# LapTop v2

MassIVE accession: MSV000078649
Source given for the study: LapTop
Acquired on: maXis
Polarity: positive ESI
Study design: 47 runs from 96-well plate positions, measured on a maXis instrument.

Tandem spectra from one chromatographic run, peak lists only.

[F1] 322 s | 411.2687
(145.0988 100); (147.1242 85); (225.7600 81); (149.1004 76); (169.0896 75); (362.2579 72); (95.0888 71); (108.0550 71); (179.9297 71); (279.1847 71); (167.1430 69); (257.0128 68); (163.1057 67); (221.0786 67); (123.0444 65); (367.3119 65); (141.0756 64); (179.0744 64)

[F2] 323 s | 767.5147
(227.1302 100); (579.3506 72); (765.4370 71); (411.2322 56); (109.1008 42); (277.2146 42); (355.2287 37); (765.4933 37); (763.4097 36); (171.1003 35); (125.0999 34); (141.0921 33); (333.1986 33); (609.3108 33); (211.0967 32); (311.1402 32); (462.2540 31); (439.2565 31)

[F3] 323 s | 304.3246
(212.2374 100); (91.0540 37); (213.2428 19); (92.0554 13); (131.0908 10); (75.9091 8); (186.0574 7); (109.9985 7); (185.9055 7); (189.0612 7); (223.1087 7); (73.9696 6); (246.1820 6); (204.1316 6); (222.1355 6); (285.2077 6); (135.0731 6); (263.1252 6)

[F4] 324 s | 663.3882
(663.3964 100); (249.1099 83); (475.2318 56); (437.2127 55); (337.1028 46); (476.2347 45); (661.3903 42); (349.1936 41); (211.0938 36); (349.2669 35); (227.1318 32); (127.1075 30); (477.2364 28); (143.0880 28); (193.1224 27); (393.2668 27); (437.2194 26); (440.2165 26)

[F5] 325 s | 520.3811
(184.0732 100); (124.9992 26); (104.1069 12); (185.0763 9); (98.9839 7); (258.1119 5); (166.0624 5); (517.3110 3); (167.0645 3); (502.3224 3)

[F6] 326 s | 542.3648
(483.2474 100); (104.1080 49); (279.1814 39); (146.9827 30); (291.1902 30); (137.0586 29); (107.0856 28); (429.2561 28); (485.2446 25); (447.2596 24); (290.2041 24); (337.2708 24); (197.1378 22); (231.1399 22); (243.2112 22); (399.2197 22); (121.0969 22); (189.1336 22)

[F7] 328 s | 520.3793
(184.0724 100); (124.9989 33); (518.3170 26); (104.1067 24); (166.0632 18); (185.0744 17); (517.3091 15); (121.1001 14); (98.9876 13); (263.1316 13); (107.0845 13); (163.0194 13); (245.0632 12); (163.1095 11); (291.1863 11); (195.0978 11); (375.2127 11); (421.2415 10)

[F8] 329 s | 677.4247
(515.3157 100); (365.2346 27); (516.3208 22); (213.1475 17); (333.1591 16); (377.2418 16); (675.3773 16); (189.1352 15); (366.2248 15); (184.0773 15); (338.1051 15); (361.1826 15); (199.1146 15); (358.1924 14); (363.2185 14); (111.0795 14); (149.0943 13); (403.2432 13)

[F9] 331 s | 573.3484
(313.2753 100); (155.0087 29); (98.9843 18); (314.2806 17); (275.1228 16); (109.1001 15); (573.3515 13); (571.3513 12); (257.2561 11); (171.1022 9); (277.1411 9); (261.0343 8); (95.0830 8); (193.1158 8); (315.2745 8); (239.2361 7); (267.1540 7); (109.0287 7)

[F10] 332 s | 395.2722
(296.2948 100); (207.0940 17); (126.0157 16); (253.2268 14); (75.0544 14); (109.0972 14); (147.0783 14); (172.0894 14); (293.1881 13); (167.0067 13); (147.1193 12); (165.0721 12); (181.0517 12); (221.0431 12); (222.0732 12); (91.0545 12); (169.0663 12); (133.0813 12)

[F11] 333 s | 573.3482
(313.2745 100); (314.2719 33); (571.3589 27); (155.0108 26); (227.1242 23); (301.1729 20); (287.1501 18); (293.2256 18); (321.2030 16); (332.1886 16); (365.1351 16); (249.1708 15); (209.1251 14); (361.1997 14); (123.1282 14); (100.8613 13); (261.1899 13); (367.1594 13)

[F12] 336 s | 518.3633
(459.2503 100); (104.1054 45); (516.3724 36); (460.2487 26); (313.2747 26); (146.9806 22); (165.1616 18); (120.0911 14); (399.1724 14); (515.2853 14); (82.9003 13); (410.1810 13); (251.1404 13); (127.1187 13); (361.2017 13); (157.1049 12); (185.1173 12); (263.1154 12)

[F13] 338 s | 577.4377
(575.3301 100); (291.1894 54); (575.4006 44); (261.1086 36); (401.2488 35); (173.0847 32); (305.1650 31); (335.1844 30); (422.2988 30); (275.1239 29); (317.1742 28); (268.1577 27); (267.1414 27); (293.2051 25); (331.2002 25); (333.2152 25); (575.2821 24); (156.9976 23)

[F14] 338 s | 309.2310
(165.0914 100); (109.0245 13); (193.1212 12); (167.0992 11); (162.1065 9); (93.0732 8); (95.0112 8); (95.0829 8); (108.0234 8); (192.1359 8); (80.0785 7); (88.0419 7); (110.0297 7); (155.1246 7); (123.0775 7); (132.9024 7); (258.0403 7); (109.1013 7)

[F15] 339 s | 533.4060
(531.3630 100); (531.3035 83); (147.1193 36); (267.1523 31); (343.2002 30); (265.1410 28); (258.1682 27); (293.1393 26); (335.1988 25); (217.0582 25); (348.1953 25); (238.1120 24); (128.9911 24); (249.1423 24); (135.0813 24); (517.3094 24); (157.0864 23); (262.1453 23)

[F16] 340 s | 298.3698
(186.2229 100); (158.1929 63); (160.1881 42); (187.2337 39); (252.1869 38); (135.0800 37); (175.0630 36); (153.0955 35); (180.8672 35); (227.0557 34); (185.2039 33); (156.1746 33); (169.1337 33); (178.0515 33); (177.0604 32); (199.0607 32); (77.9608 31); (108.0881 31)

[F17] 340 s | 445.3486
(351.1702 100); (270.2367 91); (305.1711 90); (214.1297 86); (135.0784 82); (216.1013 72); (125.0622 68); (359.0469 68); (163.0752 67); (443.2527 67); (328.3237 65); (391.6713 65); (364.3719 64); (432.0809 63); (147.1122 60); (218.1230 60); (99.0858 59); (231.1763 59)

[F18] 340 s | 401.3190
(283.2614 100); (93.0718 21); (339.6912 19); (284.2667 18); (245.1566 18); (153.8222 17); (344.8823 17); (157.0575 17); (163.0778 17); (296.3008 17); (339.2406 17); (185.1173 17); (189.0448 17); (342.3131 17); (106.9848 16); (173.0744 16); (176.0722 16); (304.1715 16)

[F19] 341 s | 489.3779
(487.3156 100); (177.0847 71); (414.1997 52); (237.1465 48); (162.1103 47); (206.0986 45); (109.0661 44); (283.1193 44); (340.1788 44); (449.2535 44); (143.0690 43); (149.1500 43); (223.1473 43); (345.2258 43); (487.4128 43); (131.0862 42); (254.0440 42); (306.1516 42)

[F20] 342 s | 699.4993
(511.3297 100); (697.4177 99); (681.4338 93); (203.1751 48); (512.3373 48); (355.1597 48); (365.1845 48); (477.2504 48); (187.0759 46); (383.3061 46); (387.2189 46); (696.4233 44); (227.1232 42); (509.3452 42); (155.0944 41); (641.3877 41); (267.1695 40); (314.6859 40)

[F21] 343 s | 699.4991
(365.1335 100); (697.4241 43); (697.3719 36); (137.0959 35); (697.3869 32); (361.2023 32); (171.0996 30); (512.3453 29); (511.3412 29); (512.3392 27); (227.1274 26); (147.1146 26); (209.1225 26); (165.1284 25); (681.4315 24); (139.0775 23); (355.1552 23); (167.1054 23)

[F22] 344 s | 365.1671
(163.0760 100); (105.0352 70); (129.0700 70); (260.1562 62); (109.1035 60); (243.2703 60); (195.0272 57); (200.1396 54); (277.1451 54); (148.9898 53); (203.0562 53); (282.2801 53); (343.1783 51); (119.0843 48); (143.1071 46); (299.3665 46); (212.0687 45); (217.1520 45)

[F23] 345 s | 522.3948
(184.0736 100); (520.3312 41); (185.0745 33); (463.3045 21); (124.9979 19); (135.0800 17); (519.3300 16); (145.0999 15); (173.0822 14); (227.1370 14); (157.1024 13); (126.1274 13); (169.0871 13); (202.1278 13); (131.0908 12); (175.1262 12); (287.0948 12); (95.0539 12)

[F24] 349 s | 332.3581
(240.2686 100); (91.0549 19); (241.2725 14); (92.0592 11); (96.0472 6); (119.0800 6); (191.9927 6); (287.1218 6); (173.0953 5); (119.0149 5); (176.1567 5); (230.2219 5); (201.7798 5); (121.0651 5); (85.9977 5); (103.1024 5); (155.0875 5); (224.9809 5)

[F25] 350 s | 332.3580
(240.2684 100); (91.0554 35); (241.2710 10); (177.9002 5); (109.1076 5); (177.0419 5); (197.1490 5); (208.1829 5); (136.9353 4); (151.1138 4); (242.2818 4); (143.0836 4); (65.9588 4); (119.0863 4); (92.0550 4); (114.1221 4); (179.0083 4); (266.2437 4)

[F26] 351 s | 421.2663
(321.1453 100); (203.0452 70); (146.9810 49); (221.0535 37); (322.1503 29); (213.1619 28); (105.0357 26); (106.0429 22); (201.1565 21); (141.0873 21); (159.1178 21); (147.9890 20); (176.0670 20); (149.0202 20); (162.0991 19); (215.0415 19); (419.2644 19); (128.0824 18)

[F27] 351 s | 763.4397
(421.2328 100); (321.1436 21); (422.2355 17); (146.9816 11); (221.0543 8); (365.1369 7); (322.1487 3); (423.2374 3)

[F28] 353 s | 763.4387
(421.2322 100); (365.1346 26); (321.1425 25); (422.2335 20); (366.1371 14); (221.0536 11); (423.2676 10); (146.9843 10); (761.4543 6); (419.2751 6); (425.2755 5); (203.0457 5); (205.1173 5); (145.1005 5); (761.4657 5); (179.1093 4); (322.1479 4); (205.0919 4)

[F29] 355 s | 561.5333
(149.1298 100); (559.3551 93); (302.1706 87); (291.1866 85); (363.2177 84); (297.2305 79); (338.6881 78); (245.1413 73); (223.1494 72); (345.2015 72); (524.5287 70); (189.0833 69); (262.3260 69); (283.2334 67); (413.3814 66); (107.0867 64); (148.0980 64); (159.1179 64)

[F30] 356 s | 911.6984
(909.5735 100); (184.0773 71); (365.1342 57); (167.0764 54); (909.5327 54); (137.0914 53); (497.3103 48); (908.5782 48); (579.3372 37); (671.4564 37); (56.0499 37); (393.2159 37); (495.3328 37); (511.3548 37); (619.3665 37); (221.0811 35); (239.1045 35); (475.2756 35)

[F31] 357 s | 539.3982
(267.1176 100); (537.3600 88); (107.0846 66); (145.1028 61); (343.2301 58); (351.2562 53); (462.0387 51); (341.8904 47); (148.1246 44); (149.0651 44); (283.1764 42); (394.2022 42); (126.0962 41); (133.1021 41); (341.2068 41); (277.2148 40); (491.2577 40); (202.0459 39)

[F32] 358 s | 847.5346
(591.2259 100); (347.0947 63); (429.1736 55); (659.3546 50); (405.1418 42); (685.4084 41); (430.1780 33); (592.2289 32); (686.4150 25); (660.3585 23); (365.1107 20); (189.1117 19); (497.3041 19); (807.9974 17); (314.2722 17); (313.2748 16); (661.3703 16); (363.0929 15)

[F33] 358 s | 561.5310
(559.3689 100); (279.1584 64); (187.1210 59); (545.3389 53); (333.2215 51); (249.1455 47); (335.1818 47); (503.3682 47); (347.2240 45); (189.1215 43); (149.1476 42); (251.1317 42); (419.3840 42); (227.1277 40); (365.1924 40); (235.1276 39); (101.0592 38); (250.2186 36)

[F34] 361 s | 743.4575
(483.3671 100); (484.3720 31); (125.0936 21); (171.1016 18); (485.3713 12); (313.2730 10); (365.1454 8); (383.2103 8); (97.1008 8); (95.0846 8); (245.1392 6); (126.0977 6); (227.1313 5); (740.4541 5); (109.0976 5); (403.2366 5); (741.4404 5); (151.1457 5)

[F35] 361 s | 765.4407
(283.0192 100); (505.3470 38); (506.3497 20); (483.3611 19); (763.4426 15); (765.4420 14); (203.0530 12); (171.1004 12); (284.0237 11); (265.0095 11); (153.0901 10); (763.5114 10); (499.3031 8); (595.3069 8); (483.2575 8); (415.2232 8); (211.1040 8); (525.2983 7)

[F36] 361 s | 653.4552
(184.0735 100); (651.4095 48); (383.2026 41); (651.9150 39); (650.4230 30); (124.9994 26); (465.2912 23); (159.1138 16); (634.3820 15); (185.0827 13); (106.0715 13); (145.1107 12); (481.2642 12); (449.3295 12); (197.1380 12); (185.9001 11); (269.1428 11); (303.1944 11)

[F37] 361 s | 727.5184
(383.2011 100); (725.4412 89); (641.3504 38); (99.0541 31); (273.1352 29); (330.2110 28); (171.1012 27); (233.1458 27); (723.4863 27); (243.1190 26); (369.2492 26); (681.4586 26); (537.3419 25); (642.3708 25); (375.1952 24); (331.1819 23); (384.1979 23); (385.2266 23)

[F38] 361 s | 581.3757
(301.1416 100); (579.3156 64); (302.1468 33); (393.2267 33); (211.0953 31); (437.2092 25); (578.3667 25); (125.0933 18); (283.2224 18); (227.1271 17); (578.8688 17); (438.2133 15); (161.1019 15); (391.2085 14); (171.0988 13); (395.2372 12); (365.1408 11); (561.3513 11)

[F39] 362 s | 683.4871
(597.3251 100); (383.2057 90); (681.3955 87); (681.4299 82); (287.1455 64); (305.1668 64); (271.1522 60); (303.1305 60); (199.0903 58); (259.1159 58); (679.4706 56); (155.0663 52); (598.3375 51); (171.0633 50); (227.1239 49); (185.0888 48); (243.1145 48); (215.0853 46)

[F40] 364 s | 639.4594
(184.0729 100); (365.1339 37); (637.3882 21); (124.9993 19); (553.2963 19); (567.3099 11); (186.0807 10); (554.3116 10); (366.1454 10); (199.0953 10); (341.1957 9); (171.0602 9); (383.2205 8); (155.0865 8); (287.1452 8); (636.3851 8); (142.0607 7); (332.1829 7)

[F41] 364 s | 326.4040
(186.2222 100); (187.2244 38); (146.0648 21); (146.0816 16); (202.1079 14); (248.1076 14); (180.0844 13); (277.0656 13); (292.0928 12); (118.0708 12); (65.0303 11); (282.1564 11); (277.1178 10); (91.0545 10); (105.0723 10); (227.1275 10); (236.2439 10); (291.7735 10)

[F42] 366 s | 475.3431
(473.3518 100); (473.2962 93); (457.2832 66); (277.0988 43); (235.1358 42); (177.1505 42); (211.1777 40); (139.0798 39); (208.1371 39); (125.8953 38); (472.7832 38); (153.1305 37); (330.1097 37); (401.2810 36); (119.0908 35); (185.1603 35); (211.1084 35); (252.1301 35)

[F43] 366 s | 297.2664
(183.1379 100); (169.1598 28); (251.2309 22); (184.1380 21); (105.0712 14); (185.1445 13); (93.0669 13); (109.1005 13); (113.0580 12); (183.1912 11); (181.1665 10); (177.1743 10); (161.1273 9); (93.0963 9); (144.1104 9); (263.0898 9); (79.0303 9); (67.9490 9)

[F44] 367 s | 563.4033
(561.3416 100); (267.1560 81); (547.3576 57); (267.1139 49); (211.0946 39); (417.2027 38); (275.2055 29); (560.3340 28); (292.1295 27); (320.6942 27); (165.0851 27); (265.1459 25); (320.2738 25); (183.1057 25); (505.3046 25); (289.9830 23); (260.1372 23); (270.9042 22)

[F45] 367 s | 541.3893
(539.3499 100); (121.0634 17); (538.3426 17); (507.3697 16); (539.8008 14); (227.1272 14); (319.2215 12); (231.1704 12); (227.1594 12); (525.3737 10); (261.1113 9); (128.0757 9); (524.3554 9); (526.3381 9); (252.1997 9); (449.3845 9); (235.1786 9); (263.2363 8)

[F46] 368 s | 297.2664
(183.1365 100); (91.0536 30); (169.1609 30); (153.1266 29); (95.0848 28); (149.1296 22); (107.0844 22); (105.0692 21); (107.1042 18); (93.0703 17); (251.2370 17); (123.0776 15); (85.9866 14); (233.2255 14); (46.9755 13); (185.1363 13); (115.0545 13); (97.0653 12)

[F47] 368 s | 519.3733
(517.3755 100); (245.1385 53); (481.3509 39); (319.2193 34); (464.3452 21); (311.2582 20); (261.1130 20); (227.1270 20); (367.2092 15); (125.0957 15); (171.0974 15); (482.3569 14); (517.7740 14); (395.7235 14); (308.1295 14); (298.2540 13); (517.8547 13); (137.1006 12)

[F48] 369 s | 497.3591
(495.3313 100); (217.1448 46); (338.2769 44); (337.2861 40); (411.6605 40); (494.3596 38); (289.2079 37); (179.1517 36); (215.0386 36); (275.1427 35); (171.1205 35); (145.0692 34); (139.1174 34); (227.1786 34); (238.0784 34); (152.1104 33); (257.1022 33); (267.0253 33)

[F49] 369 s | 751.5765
(749.4287 100); (749.4780 82); (748.5009 58); (309.1757 54); (155.1049 48); (453.2878 44); (381.1797 43); (193.1268 42); (209.0246 41); (189.1242 39); (249.1003 37); (423.2478 37); (693.5236 37); (467.3195 36); (245.0835 35); (363.2341 34); (366.1544 34); (171.1049 34)

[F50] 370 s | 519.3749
(517.3689 100); (517.3159 34); (245.1357 32); (227.1288 18); (312.2568 13); (319.2342 10); (163.1438 10); (161.0940 10); (249.1068 10); (418.2755 10); (352.2108 9); (475.3003 9); (481.3454 9); (119.0865 8); (169.0942 8); (461.3377 8); (157.1224 8); (171.1045 8)

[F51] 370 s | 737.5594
(735.4334 100); (184.0682 57); (733.4676 46); (187.0324 45); (417.2200 41); (325.1804 39); (545.3343 39); (507.2885 38); (547.3282 35); (177.1204 34); (207.1235 34); (565.3268 34); (295.1485 33); (734.4399 32); (323.1449 31); (577.3327 31); (735.5735 31); (322.7125 28)

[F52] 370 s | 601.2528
(233.0787 100); (479.1674 60); (381.0955 56); (480.1689 35); (421.1277 20); (382.1052 19); (105.0329 17); (319.2211 12); (307.2103 11); (234.0840 10); (149.0573 10); (261.1056 10); (599.3130 9); (143.0524 9); (163.0747 9); (598.3856 8); (157.0247 7); (145.0644 7)

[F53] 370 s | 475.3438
(473.3430 100); (473.2849 30); (129.0610 16); (388.3177 10); (411.3378 9); (106.0490 9); (220.9664 9); (201.1518 9); (221.1941 9); (468.3906 9); (177.1134 9); (50.9502 9); (106.8677 8); (442.3260 8); (472.2663 8); (131.0817 8); (442.4138 8); (264.2650 8)

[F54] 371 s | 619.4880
(319.2238 100); (320.2264 81); (617.4230 47); (321.2328 25); (519.3246 15); (353.1965 15); (350.9840 14); (616.4400 13); (417.2837 12); (195.0817 12); (412.0600 11); (149.1452 11); (276.1331 11); (384.6936 11); (435.2074 11); (585.3855 11); (223.9620 11); (251.1238 11)

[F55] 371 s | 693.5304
(184.0732 100); (691.4280 27); (243.1400 20); (191.1340 20); (171.1127 18); (435.2365 18); (397.2893 18); (680.4290 17); (319.2227 17); (189.0968 17); (690.4108 17); (537.3071 16); (636.4872 16); (122.1176 16); (322.1840 15); (689.4576 15); (397.2242 15); (133.1007 15)

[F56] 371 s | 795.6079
(341.2097 100); (793.5048 85); (205.1272 71); (793.4615 71); (377.2338 65); (249.1440 62); (171.1023 61); (349.1795 60); (791.4559 59); (501.3246 55); (207.0999 54); (561.3315 54); (263.1911 52); (319.2320 52); (581.3549 52); (486.6844 51); (439.3116 47); (218.0438 46)

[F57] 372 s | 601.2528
(233.0784 100); (381.0941 78); (382.1011 28); (479.1685 28); (319.2247 21); (234.0819 15); (109.1035 11); (261.1118 11); (171.0421 10); (338.2450 9); (105.0330 8); (163.0753 8); (531.3713 7); (599.3613 7); (591.5748 7); (259.1501 7); (487.7992 6); (599.2750 6)

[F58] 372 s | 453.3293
(451.3006 100); (179.1383 70); (389.2510 67); (353.2040 59); (450.4428 56); (282.1498 55); (382.0925 52); (111.0437 51); (173.0822 49); (300.1755 48); (104.1124 47); (217.0803 47); (326.1797 47); (341.2249 47); (160.1202 46); (450.2971 46); (184.1959 46); (109.1014 44)

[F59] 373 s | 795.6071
(793.4896 100); (123.0387 69); (461.2799 57); (658.4213 57); (433.2516 56); (495.3053 51); (629.6428 51); (792.4945 49); (577.3308 47); (119.0843 46); (422.2787 46); (726.9404 45); (784.3543 45); (158.0635 44); (135.1217 44); (792.8312 44); (287.1581 43); (466.3100 42)

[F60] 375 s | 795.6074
(793.4642 100); (793.5159 79); (319.2350 58); (223.1000 48); (497.3298 43); (518.2626 43); (163.1126 40); (792.7086 40); (233.1168 39); (244.2112 37); (455.3185 37); (451.2680 36); (331.1876 35); (466.3790 35); (199.1040 34); (270.1618 34); (793.2584 34); (197.1409 33)

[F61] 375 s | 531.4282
(529.3513 100); (191.0984 61); (497.3247 58); (329.2435 55); (473.3390 49); (251.1020 48); (473.3685 46); (418.2566 46); (157.1051 42); (415.2899 42); (420.7808 39); (353.0961 37); (149.1404 37); (151.1165 37); (108.0887 36); (474.2847 36); (145.0885 36); (529.7245 34)

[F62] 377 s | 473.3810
(133.0999 100); (319.2216 86); (177.0528 72); (399.9442 66); (239.1661 65); (426.2852 65); (435.3822 64); (146.9267 63); (205.1531 63); (245.1849 63); (119.0975 62); (131.1479 62); (191.1341 62); (457.1366 62); (121.0980 61); (90.0895 59); (151.0725 59); (285.2618 59)

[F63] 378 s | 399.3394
(397.2823 100); (236.1924 96); (346.9318 84); (163.1111 80); (109.0995 78); (229.0651 75); (349.9050 75); (140.1468 72); (172.1211 71); (351.9203 71); (118.8784 70); (147.1148 70); (175.1712 70); (238.7358 68); (351.1783 68); (157.1077 67); (347.1911 67); (357.1810 67)

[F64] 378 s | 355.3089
(171.1155 100); (194.1011 97); (189.1664 95); (157.0952 85); (257.1249 83); (193.1189 82); (135.1334 78); (161.8943 77); (225.1782 75); (253.1387 75); (111.0838 73); (233.0733 73); (105.0664 72); (65.0897 62); (165.0981 58); (244.0995 58); (353.1898 58); (166.0961 55)

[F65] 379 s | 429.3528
(97.0653 100); (107.0837 90); (147.1171 87); (121.1032 86); (105.0706 85); (235.1116 79); (229.0709 76); (402.2220 74); (372.9322 72); (296.1994 71); (113.9693 66); (219.0729 65); (213.1576 64); (212.0920 63); (223.1445 63); (236.2014 62); (244.1515 62); (256.2773 62)

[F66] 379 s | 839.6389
(837.5128 100); (185.1581 86); (837.5779 74); (147.1166 71); (431.2250 71); (836.5464 71); (175.1124 70); (835.5121 70); (500.2947 57); (329.2542 55); (707.4923 55); (413.2803 54); (617.4427 54); (471.3013 53); (836.4948 52); (450.2745 51); (149.1186 50); (471.2615 50)

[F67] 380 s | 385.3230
(300.8789 100); (84.1124 95); (154.0665 93); (184.0583 93); (265.2228 93); (107.0528 92); (227.1277 90); (145.0178 88); (109.0641 85); (131.0863 85); (327.1178 83); (159.2081 81); (293.1407 81); (296.1958 81); (113.0625 80); (49.0631 78); (249.1237 78); (112.9547 76)

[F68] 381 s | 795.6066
(341.2693 100); (437.2966 91); (184.0784 85); (791.5251 78); (213.0893 75); (777.5009 74); (125.0925 71); (771.2162 69); (791.4684 69); (245.1264 68); (227.1276 67); (793.4509 67); (134.1065 64); (352.1867 61); (203.0732 59); (251.1554 59); (792.4886 59); (380.2486 58)

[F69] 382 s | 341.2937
(105.0377 100); (243.2021 100); (267.0654 100); (298.2756 100); (139.0517 98); (180.1058 96); (193.0771 94); (280.2724 94); (212.9877 92); (161.1308 89); (121.0957 87); (231.1129 85); (237.1220 81); (68.9145 79); (139.9701 77); (169.0897 77); (241.1102 77); (297.2954 77)

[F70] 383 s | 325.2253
(269.1311 100); (189.2062 64); (157.9560 61); (189.1651 61); (254.1359 61); (98.9812 60); (181.0518 60); (170.0167 55); (251.2404 53); (293.1747 51); (209.0792 50); (216.2182 50); (181.0839 49); (258.7533 49); (323.2485 49); (242.9726 48); (110.9767 46); (143.0167 46)

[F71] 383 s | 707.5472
(705.4650 100); (365.1340 42); (391.2048 42); (207.1046 39); (619.3760 37); (409.2649 37); (704.6647 30); (105.8688 28); (355.2798 28); (491.2530 28); (705.4131 28); (194.0897 27); (54.0843 27); (191.1015 27); (141.8964 26); (166.1393 25); (192.0891 25); (292.1813 25)

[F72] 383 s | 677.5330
(376.2448 100); (325.2014 72); (184.0725 42); (675.4266 40); (291.1591 34); (674.4204 26); (378.2579 24); (109.0987 24); (620.4534 23); (277.2047 21); (619.4093 21); (377.2504 20); (197.1351 20); (595.4261 20); (365.1310 19); (215.1447 18); (143.0866 18); (351.2508 17)

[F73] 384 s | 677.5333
(351.2514 100); (184.0741 61); (619.4337 41); (675.4354 41); (674.4334 31); (353.1742 30); (325.1948 28); (211.1142 27); (493.3349 23); (313.2781 23); (251.1228 23); (365.1261 20); (132.0945 20); (361.2144 20); (637.4208 19); (376.2454 19); (355.2214 18); (361.6592 17)

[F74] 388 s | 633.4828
(631.4158 100); (333.2432 64); (317.1721 59); (513.3801 48); (630.2395 45); (119.0834 36); (243.1372 32); (630.3980 32); (142.9397 30); (239.0768 30); (202.1195 28); (318.1666 28); (62.0489 27); (111.0816 27); (231.1019 27); (179.0827 26); (153.0932 25); (164.0775 25)
